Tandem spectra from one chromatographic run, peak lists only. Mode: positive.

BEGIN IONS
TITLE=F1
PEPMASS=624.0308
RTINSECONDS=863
622.027 100
540.003 12
477.990 5
558.015 4
393.969 3
475.995 3
624.029 3
415.969 2
455.983 2
541.005 2
413.977 2
351.958 2
331.952 2
353.956 1
END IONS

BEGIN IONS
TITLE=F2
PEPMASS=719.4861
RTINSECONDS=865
719.483 100
215.156 31
698.983 27
371.242 25
429.282 25
568.882 24
700.813 24
540.864 22
157.124 22
661.796 21
389.257 21
547.359 21
158.967 20
389.886 20
END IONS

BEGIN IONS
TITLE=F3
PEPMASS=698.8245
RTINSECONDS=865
206.141 100
158.966 79
391.240 68
273.173 50
399.791 50
157.123 49
686.813 49
402.278 48
99.081 45
284.822 43
287.205 42
337.812 42
157.105 40
603.401 40
END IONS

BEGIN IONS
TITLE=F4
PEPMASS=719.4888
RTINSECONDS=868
719.488 100
700.160 28
700.819 19
175.136 18
391.760 18
478.305 17
215.167 16
344.962 16
177.125 16
716.490 16
97.064 15
537.327 15
661.794 15
185.892 15
END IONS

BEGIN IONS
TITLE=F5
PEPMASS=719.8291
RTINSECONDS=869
719.824 100
226.948 19
157.122 19
352.941 17
700.479 17
701.142 16
504.322 15
527.351 14
705.830 14
345.243 14
177.121 14
717.469 13
107.970 12
160.983 12
END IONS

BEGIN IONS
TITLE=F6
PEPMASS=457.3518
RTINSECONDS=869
457.352 100
181.949 16
229.051 16
455.338 12
321.157 11
387.280 11
222.984 11
252.120 10
388.189 9
184.887 9
302.143 8
250.958 8
412.137 8
452.835 7
END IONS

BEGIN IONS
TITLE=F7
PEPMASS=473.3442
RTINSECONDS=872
473.341 100
471.363 53
308.075 12
201.075 11
345.035 11
132.988 11
230.090 10
318.999 9
471.316 9
135.006 9
146.913 9
202.988 8
218.921 7
303.163 7
END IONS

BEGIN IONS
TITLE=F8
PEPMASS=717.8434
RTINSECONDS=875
715.497 100
705.479 89
331.257 80
206.140 66
712.455 66
157.121 65
236.158 64
546.038 60
226.958 58
437.286 56
540.370 55
715.928 54
384.201 51
175.133 50
END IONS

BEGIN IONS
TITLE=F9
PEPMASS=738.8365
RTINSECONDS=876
738.834 100
432.020 31
720.483 28
186.125 24
427.260 22
206.138 22
161.030 21
670.926 21
156.018 21
488.331 21
681.795 19
723.493 19
736.809 19
157.124 18
END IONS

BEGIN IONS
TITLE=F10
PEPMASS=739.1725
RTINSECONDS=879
739.172 100
157.122 35
736.526 17
737.149 15
157.101 14
342.739 13
692.170 13
675.005 12
678.116 12
737.503 12
228.069 11
452.993 11
631.424 11
676.557 11
END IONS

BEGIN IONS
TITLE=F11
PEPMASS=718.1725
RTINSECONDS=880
157.124 100
264.187 55
177.118 48
115.079 46
655.913 44
706.158 42
371.237 41
689.853 41
714.959 41
699.326 40
703.501 40
245.120 38
621.424 38
273.204 36
END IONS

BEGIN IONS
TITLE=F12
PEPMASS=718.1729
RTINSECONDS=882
157.123 100
243.938 52
162.998 47
206.139 44
565.372 36
215.169 35
177.119 34
714.864 34
714.482 32
714.396 32
166.919 29
273.207 29
401.250 28
244.956 27
END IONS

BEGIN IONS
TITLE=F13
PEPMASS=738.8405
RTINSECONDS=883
738.837 100
719.139 27
157.125 24
371.239 22
720.156 22
431.269 20
207.132 18
736.978 17
99.082 17
686.477 17
200.955 17
331.943 15
214.157 15
227.958 15
END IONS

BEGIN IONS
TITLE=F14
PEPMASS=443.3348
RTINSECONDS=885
443.334 100
441.355 21
408.308 13
315.127 10
305.093 10
245.115 9
220.961 9
240.081 9
226.953 8
235.011 8
356.975 8
134.016 8
276.055 8
271.046 7
END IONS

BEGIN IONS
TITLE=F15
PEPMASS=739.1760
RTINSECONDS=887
739.170 100
737.498 19
719.483 16
157.119 15
206.142 14
623.423 13
589.069 11
383.286 10
456.288 10
735.505 10
434.989 10
469.314 10
430.914 9
516.343 9
END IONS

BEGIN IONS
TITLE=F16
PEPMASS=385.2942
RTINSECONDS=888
385.292 100
383.313 25
170.028 17
179.034 14
326.182 14
342.225 13
115.965 12
125.099 12
365.231 11
383.279 10
183.043 10
210.018 10
301.154 10
107.089 9
END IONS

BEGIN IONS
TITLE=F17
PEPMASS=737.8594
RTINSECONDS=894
157.119 100
507.932 50
177.116 47
215.177 47
371.243 39
195.144 39
553.363 39
552.039 37
576.417 37
680.061 37
363.974 36
734.536 36
735.847 35
306.953 35
END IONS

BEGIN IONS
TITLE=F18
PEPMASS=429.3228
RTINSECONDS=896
429.322 100
427.345 25
427.300 14
158.966 12
426.322 12
393.332 11
189.026 10
363.041 10
154.992 8
343.299 7
343.229 7
346.251 7
164.084 6
218.920 6
END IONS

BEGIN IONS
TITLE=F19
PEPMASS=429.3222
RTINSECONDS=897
429.321 100
427.336 35
158.967 18
226.951 13
139.044 8
240.270 8
231.059 7
427.250 7
424.143 7
233.982 7
144.005 6
389.300 6
90.975 6
154.987 6
END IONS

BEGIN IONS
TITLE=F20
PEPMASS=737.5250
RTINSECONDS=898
226.953 100
157.123 97
206.140 87
233.173 79
554.886 72
495.663 70
158.964 70
577.723 64
101.064 61
405.871 61
293.693 56
488.331 56
381.129 55
575.405 54
END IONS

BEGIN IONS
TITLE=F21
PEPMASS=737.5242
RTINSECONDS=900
157.125 100
206.139 70
264.185 55
725.862 54
177.134 52
197.131 52
256.159 50
353.256 48
716.984 47
411.274 46
715.152 44
351.251 43
512.004 43
695.479 43
END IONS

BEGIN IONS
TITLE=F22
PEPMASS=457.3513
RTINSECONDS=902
457.351 100
87.976 12
227.047 11
280.153 11
455.271 11
302.040 10
230.963 9
288.164 9
135.003 9
184.901 8
254.052 8
283.179 8
387.042 8
223.966 8
END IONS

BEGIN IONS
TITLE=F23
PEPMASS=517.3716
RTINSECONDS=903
517.374 100
515.391 32
254.058 16
322.298 14
173.041 14
403.121 13
128.951 12
296.072 12
286.140 12
478.294 12
498.685 12
345.252 12
107.964 11
243.937 11
END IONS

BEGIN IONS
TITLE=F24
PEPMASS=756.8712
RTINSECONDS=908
157.122 100
362.219 88
371.245 80
612.431 77
173.117 71
186.124 67
215.167 67
458.299 63
469.318 60
487.327 60
117.091 58
249.935 56
728.304 56
314.998 54
END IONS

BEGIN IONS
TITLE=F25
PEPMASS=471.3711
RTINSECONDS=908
471.369 100
200.009 20
135.004 18
216.919 17
292.157 15
322.095 14
134.012 14
268.152 14
294.964 13
181.955 12
273.115 12
336.960 11
158.967 11
200.959 11
END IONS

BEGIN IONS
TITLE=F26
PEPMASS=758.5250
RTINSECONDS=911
758.522 100
157.122 32
705.491 16
292.076 13
650.917 12
613.363 12
217.152 11
730.185 11
411.278 11
508.376 11
756.517 11
196.001 10
651.029 10
474.975 10
END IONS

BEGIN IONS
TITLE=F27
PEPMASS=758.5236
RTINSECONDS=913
758.521 100
226.959 40
177.122 26
756.525 15
371.236 14
215.161 12
233.180 12
557.388 12
744.175 11
668.136 11
157.124 11
558.065 10
744.490 9
257.173 9
END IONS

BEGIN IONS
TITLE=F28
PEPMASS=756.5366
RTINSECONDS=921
226.961 100
235.163 98
627.097 80
545.401 63
753.062 62
469.324 61
353.236 59
99.079 58
295.121 58
115.076 57
429.286 55
668.465 54
685.830 54
295.187 53
END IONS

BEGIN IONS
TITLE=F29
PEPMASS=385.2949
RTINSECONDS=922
385.295 100
383.317 22
184.893 15
153.068 10
133.095 10
330.203 9
317.202 8
198.015 7
313.216 7
315.019 7
296.339 7
383.203 6
315.188 6
383.258 6
END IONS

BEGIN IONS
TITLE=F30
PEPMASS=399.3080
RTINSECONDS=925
399.310 100
157.005 12
397.307 11
313.139 11
107.970 11
283.279 10
117.963 10
148.081 9
262.147 9
163.035 9
261.941 9
261.069 9
396.361 9
162.997 8
END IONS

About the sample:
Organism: Homo sapiens
Instrument: maXis
Preparation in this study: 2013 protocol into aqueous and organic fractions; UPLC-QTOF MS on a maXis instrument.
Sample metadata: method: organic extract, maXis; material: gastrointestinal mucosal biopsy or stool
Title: Human dataset
Accession: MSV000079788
